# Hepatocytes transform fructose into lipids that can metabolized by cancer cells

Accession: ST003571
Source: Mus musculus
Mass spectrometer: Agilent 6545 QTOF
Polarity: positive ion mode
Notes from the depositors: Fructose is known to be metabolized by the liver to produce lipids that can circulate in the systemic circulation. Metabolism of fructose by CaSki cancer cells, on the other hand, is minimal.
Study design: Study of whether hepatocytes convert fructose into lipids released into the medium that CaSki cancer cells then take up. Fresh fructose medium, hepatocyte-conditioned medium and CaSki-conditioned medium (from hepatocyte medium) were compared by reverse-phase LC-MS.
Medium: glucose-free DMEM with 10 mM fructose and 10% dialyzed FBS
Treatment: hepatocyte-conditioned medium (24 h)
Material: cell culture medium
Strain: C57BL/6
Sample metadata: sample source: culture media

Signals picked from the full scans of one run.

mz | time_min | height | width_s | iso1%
216.9 | 22.75 | 2.9e2 | 4 | -
440.4 | 22.75 | 3.0e2 | 8 | -
501.4 | 22.77 | 3.0e2 | 8 | -
369.4 | 22.78 | 4.7e2 | 3 | -
297.2 | 22.80 | 3.6e2 | 3 | -
515.4 | 22.90 | 2.8e2 | 6 | -
716.4 | 22.90 | 3.9e2 | 20 | -
440.4 | 23.00 | 3.4e2 | 9 | -
367.3 | 23.01 | 3.8e2 | 3 | -
227.0 | 23.09 | 3.2e2 | 4 | -
744.5 | 23.14 | 2.7e2 | 4 | -
925.7 | 23.14 | 4.1e2 | 4 | -
780.7 | 23.14 | 3.3e2 | 2 | -
918.7 | 23.14 | 2.9e2 | 8 | -
687.6 | 23.19 | 4.8e2 | 4 | -
700.4 | 23.21 | 3.1e2 | 5 | -
792.6 | 23.22 | 2.7e2 | 7 | -
700.6 | 23.24 | 4.4e2 | 4 | -
770.7 | 23.26 | 4.2e2 | 5 | -
716.4 | 23.29 | 4.0e2 | 44 | -
901.7 | 23.32 | 3.3e2 | 4 | -
896.8 | 23.33 | 5.1e2 | 4 | 67
864.8 | 23.33 | 3.1e2 | 3 | -
820.7 | 23.33 | 4.3e2 | 4 | -
799.7 | 23.34 | 4.2e2 | 3 | -
794.7 | 23.35 | 5.8e2 | 7 | 54
672.4 | 23.36 | 2.9e2 | 3 | -
825.7 | 23.37 | 3.5e2 | 7 | -
820.7 | 23.38 | 5.9e2 | 3 | 71
847.8 | 23.38 | 3.7e2 | 6 | -
1202.3 | 23.41 | 5.6e2 | 4 | 116
846.8 | 23.42 | 5.0e2 | 7 | -
478.4 | 23.42 | 3.8e2 | 2 | -
225.2 | 23.42 | 3.4e2 | 10 | -
792.6 | 23.42 | 2.9e2 | 15 | -
942.8 | 23.43 | 3.3e2 | 3 | -
782.7 | 23.43 | 3.1e2 | 4 | -
877.7 | 23.44 | 4.8e2 | 4 | -
898.8 | 23.46 | 4.7e2 | 5 | -
922.8 | 23.48 | 4.9e2 | 4 | 68
896.8 | 23.48 | 3.8e2 | 3 | -
809.7 | 23.48 | 3.4e2 | 4 | -
927.7 | 23.49 | 2.8e2 | 4 | -
808.7 | 23.51 | 5.0e2 | 6 | -
722.5 | 23.56 | 2.6e2 | 6 | -
834.8 | 23.57 | 4.6e2 | 8 | -
678.5 | 23.58 | 2.8e2 | 9 | -
700.4 | 23.58 | 2.3e2 | 3 | -
924.8 | 23.59 | 2.9e2 | 4 | -
1276.4 | 23.60 | 4.7e2 | 3 | 97
440.4 | 23.61 | 3.2e2 | 8 | -
936.6 | 23.63 | 3.9e2 | 36 | -
898.8 | 23.63 | 5.6e2 | 5 | 70
866.8 | 23.63 | 2.6e2 | 5 | -
903.7 | 23.64 | 3.0e2 | 2 | -
796.7 | 23.65 | 5.1e2 | 7 | -
1157.0 | 23.69 | 4.1e2 | 4 | 85
864.5 | 23.69 | 2.6e2 | 3 | -
932.9 | 23.71 | 3.6e2 | 5 | -
515.4 | 23.72 | 5.8e2 | 16 | -
478.4 | 23.72 | 3.7e2 | 6 | -
440.4 | 23.72 | 3.4e2 | 2 | -
958.9 | 23.74 | 3.3e2 | 3 | -
970.9 | 23.74 | 3.2e2 | 4 | -
900.8 | 23.75 | 4.9e2 | 9 | 91
1351.4 | 23.77 | 4.8e2 | 4 | 86
1377.4 | 23.77 | 4.3e2 | 5 | 120
905.8 | 23.77 | 2.7e2 | 4 | -
529.4 | 23.79 | 3.2e2 | 4 | -
482.4 | 23.79 | 2.9e2 | 4 | -
515.4 | 23.81 | 5.8e2 | 9 | -
892.5 | 23.81 | 4.1e2 | 91 | -
836.8 | 23.82 | 5.7e2 | 7 | 54
700.4 | 23.82 | 2.8e2 | 7 | -
906.9 | 23.83 | 3.4e2 | 3 | -
936.6 | 23.84 | 4.1e2 | 13 | -
862.8 | 23.87 | 4.1e2 | 4 | 83
371.2 | 23.89 | 3.1e2 | 3 | -
502.4 | 23.92 | 3.9e2 | 4 | -
1451.4 | 23.92 | 3.9e2 | 3 | 130
1426.4 | 23.92 | 3.6e2 | 3 | 68
515.4 | 23.94 | 5.8e2 | 3 | -
688.6 | 23.98 | 4.1e2 | 3 | -
893.5 | 23.98 | 2.5e2 | 3 | -
934.9 | 24.00 | 5.9e2 | 5 | 59
894.8 | 24.00 | 4.0e2 | 6 | -
529.4 | 24.00 | 3.8e2 | 15 | -
904.8 | 24.01 | 2.8e2 | 3 | -
239.2 | 24.01 | 3.3e2 | 7 | -
960.9 | 24.02 | 5.2e2 | 4 | 84
972.9 | 24.02 | 5.2e2 | 4 | 74
672.4 | 24.03 | 3.8e2 | 4 | -
1500.4 | 24.05 | 3.3e2 | 2 | -
526.4 | 24.06 | 3.5e2 | 2 | -
1525.4 | 24.06 | 3.1e2 | 3 | 132
719.6 | 24.08 | 4.7e2 | 4 | -
864.6 | 24.12 | 2.7e2 | 8 | -
864.8 | 24.14 | 4.2e2 | 6 | -
936.6 | 24.16 | 3.5e2 | 34 | -
672.4 | 24.17 | 3.8e2 | 28 | -
1601.4 | 24.17 | 2.9e2 | 3 | 138
792.6 | 24.18 | 3.6e2 | 10 | -
700.4 | 24.24 | 2.8e2 | 5 | -
922.9 | 24.26 | 4.7e2 | 3 | -
852.8 | 24.27 | 3.0e2 | 2 | -
478.4 | 24.28 | 4.8e2 | 31 | -
717.6 | 24.28 | 3.5e2 | 2 | -
974.9 | 24.29 | 5.0e2 | 4 | 62
716.6 | 24.30 | 4.0e2 | 2 | -
908.6 | 24.31 | 2.7e2 | 4 | -
473.4 | 24.37 | 3.2e2 | 3 | -
526.4 | 24.40 | 2.9e2 | 7 | -
766.5 | 24.45 | 2.6e2 | 4 | -
700.4 | 24.47 | 3.2e2 | 6 | -
227.2 | 24.48 | 3.1e2 | 2 | -
1268.1 | 24.48 | 2.9e2 | 3 | -
482.4 | 24.49 | 3.7e2 | 5 | -
788.5 | 24.49 | 2.3e2 | 4 | -
1294.1 | 24.50 | 4.3e2 | 3 | -
864.5 | 24.51 | 3.0e2 | 2 | -
722.5 | 24.51 | 2.7e2 | 4 | -
371.4 | 24.53 | 3.4e2 | 4 | -
792.6 | 24.55 | 3.1e2 | 13 | -
488.4 | 24.63 | 2.7e2 | 5 | -
792.6 | 24.65 | 3.2e2 | 4 | -
239.2 | 24.68 | 4.8e2 | 26 | -
766.5 | 24.73 | 4.1e2 | 6 | -
805.5 | 24.74 | 3.2e2 | 5 | -
672.4 | 24.74 | 3.5e2 | 11 | -
836.6 | 24.76 | 3.1e2 | 8 | -
440.4 | 24.77 | 4.4e2 | 65 | -
849.5 | 24.79 | 2.9e2 | 2 | -
673.6 | 24.80 | 5.3e2 | 6 | 57
722.5 | 24.81 | 3.6e2 | 7 | -
161.1 | 24.82 | 5.8e2 | 6 | -
175.1 | 24.82 | 3.7e2 | 4 | -
643.6 | 24.83 | 5.2e2 | 4 | -
792.6 | 24.83 | 3.6e2 | 9 | -
1272.2 | 24.85 | 4.0e2 | 3 | -
526.4 | 24.85 | 2.8e2 | 6 | -
488.4 | 24.88 | 3.2e2 | 5 | -
656.4 | 24.92 | 2.7e2 | 4 | -
284.3 | 24.93 | 5.4e2 | 87 | -
473.4 | 24.94 | 3.4e2 | 3 | -
820.5 | 24.94 | 2.8e2 | 4 | -
478.4 | 24.94 | 4.7e2 | 134 | -
788.5 | 24.95 | 3.4e2 | 4 | -
722.5 | 24.95 | 3.2e2 | 7 | -
526.4 | 24.98 | 2.8e2 | 2 | -
257.3 | 25.00 | 3.3e2 | 6 | -
980.6 | 25.05 | 3.2e2 | 13 | -
678.5 | 25.05 | 2.9e2 | 5 | -
862.9 | 25.08 | 4.7e2 | 6 | 86
672.4 | 25.08 | 4.2e2 | 12 | -
836.6 | 25.09 | 3.3e2 | 7 | -
530.4 | 25.09 | 2.7e2 | 5 | -
936.6 | 25.10 | 4.3e2 | 64 | -
880.6 | 25.12 | 3.7e2 | 3 | -
440.4 | 25.13 | 4.4e2 | 35 | -
788.5 | 25.13 | 2.8e2 | 9 | -
744.5 | 25.13 | 3.2e2 | 20 | -
438.4 | 25.16 | 3.0e2 | 3 | -
226.2 | 25.19 | 2.6e2 | 4 | -
722.5 | 25.20 | 3.0e2 | 4 | -
792.6 | 25.21 | 4.2e2 | 41 | -
810.6 | 25.21 | 2.7e2 | 6 | -
908.6 | 25.23 | 2.9e2 | 15 | -
473.4 | 25.25 | 4.2e2 | 26 | -
952.6 | 25.28 | 3.0e2 | 9 | -
805.5 | 25.29 | 3.3e2 | 5 | -
257.2 | 25.31 | 3.0e2 | 4 | -
482.4 | 25.32 | 3.9e2 | 30 | -
864.5 | 25.36 | 3.8e2 | 4 | -
488.4 | 25.37 | 3.7e2 | 44 | -
722.5 | 25.37 | 3.2e2 | 7 | -
744.5 | 25.40 | 3.5e2 | 10 | -
788.5 | 25.40 | 3.5e2 | 16 | -
239.2 | 25.43 | 4.3e2 | 2 | -
530.4 | 25.46 | 3.2e2 | 4 | -
239.2 | 25.47 | 4.1e2 | 2 | -
700.4 | 25.47 | 3.0e2 | 3 | -
672.4 | 25.51 | 4.0e2 | 17 | -
482.4 | 25.51 | 3.6e2 | 3 | -
765.6 | 25.52 | 3.9e2 | 79 | -
722.5 | 25.52 | 2.9e2 | 3 | -
239.2 | 25.55 | 5.7e2 | 12 | -
700.4 | 25.59 | 2.8e2 | 3 | -
832.5 | 25.60 | 3.0e2 | 5 | -
980.6 | 25.61 | 3.3e2 | 9 | -
526.4 | 25.61 | 3.0e2 | 8 | -
836.6 | 25.62 | 2.7e2 | 5 | -
672.4 | 25.69 | 3.6e2 | 9 | -
482.4 | 25.70 | 4.0e2 | 8 | -
678.5 | 25.70 | 4.0e2 | 12 | -
440.4 | 25.71 | 4.7e2 | 43 | -
526.4 | 25.75 | 3.3e2 | 9 | -
239.2 | 25.76 | 5.5e2 | 24 | -
792.6 | 25.77 | 3.4e2 | 12 | -
700.4 | 25.78 | 3.3e2 | 4 | -
473.4 | 25.81 | 4.4e2 | 42 | -
482.4 | 25.81 | 2.9e2 | 5 | -
530.4 | 25.81 | 2.9e2 | 7 | -
864.5 | 25.82 | 3.1e2 | 3 | -
744.5 | 25.85 | 3.2e2 | 6 | -
936.6 | 25.90 | 3.9e2 | 36 | -
482.4 | 25.90 | 3.0e2 | 5 | -
634.5 | 25.97 | 3.2e2 | 8 | -
980.6 | 26.00 | 3.8e2 | 6 | -
672.4 | 26.01 | 2.8e2 | 2 | -
482.4 | 26.06 | 4.0e2 | 29 | -
530.4 | 26.07 | 2.7e2 | 3 | -
792.6 | 26.08 | 4.3e2 | 43 | -
766.5 | 26.10 | 3.0e2 | 5 | -
832.5 | 26.10 | 3.0e2 | 5 | -
526.4 | 26.10 | 3.0e2 | 3 | -
700.4 | 26.11 | 3.2e2 | 5 | -
788.5 | 26.12 | 2.6e2 | 5 | -
744.5 | 26.16 | 2.9e2 | 22 | -
722.5 | 26.17 | 3.2e2 | 8 | -
980.6 | 26.18 | 3.0e2 | 8 | -
672.4 | 26.22 | 3.2e2 | 12 | -
820.5 | 26.25 | 2.7e2 | 4 | -
678.5 | 26.25 | 2.5e2 | 6 | -
908.6 | 26.29 | 2.8e2 | 8 | -
526.4 | 26.31 | 2.6e2 | 5 | -
440.4 | 26.35 | 5.1e2 | 29 | -
488.4 | 26.39 | 3.8e2 | 40 | -
788.5 | 26.39 | 2.6e2 | 5 | -
672.4 | 26.39 | 3.5e2 | 23 | -
530.4 | 26.44 | 3.0e2 | 4 | -
744.5 | 26.48 | 3.1e2 | 5 | -
864.5 | 26.49 | 2.6e2 | 3 | -
656.4 | 26.51 | 2.7e2 | 3 | -
908.6 | 26.57 | 2.8e2 | 5 | -
980.6 | 26.59 | 3.1e2 | 4 | -
284.3 | 26.60 | 4.0e2 | 34 | -
849.5 | 26.62 | 2.8e2 | 4 | -
820.5 | 26.63 | 2.7e2 | 6 | -
788.5 | 26.64 | 3.5e2 | 10 | -
722.5 | 26.65 | 3.2e2 | 3 | -
792.6 | 26.66 | 3.6e2 | 4 | -
805.5 | 26.73 | 3.3e2 | 4 | -
700.4 | 26.73 | 3.2e2 | 2 | -
488.4 | 26.74 | 3.7e2 | 8 | -
473.4 | 26.75 | 4.1e2 | 34 | -
672.4 | 26.75 | 2.8e2 | 2 | -
526.4 | 26.75 | 2.7e2 | 9 | -
482.4 | 26.80 | 2.8e2 | 7 | -
617.5 | 26.82 | 2.8e2 | 5 | -
952.6 | 26.92 | 3.6e2 | 4 | -
805.5 | 26.93 | 2.9e2 | 3 | -
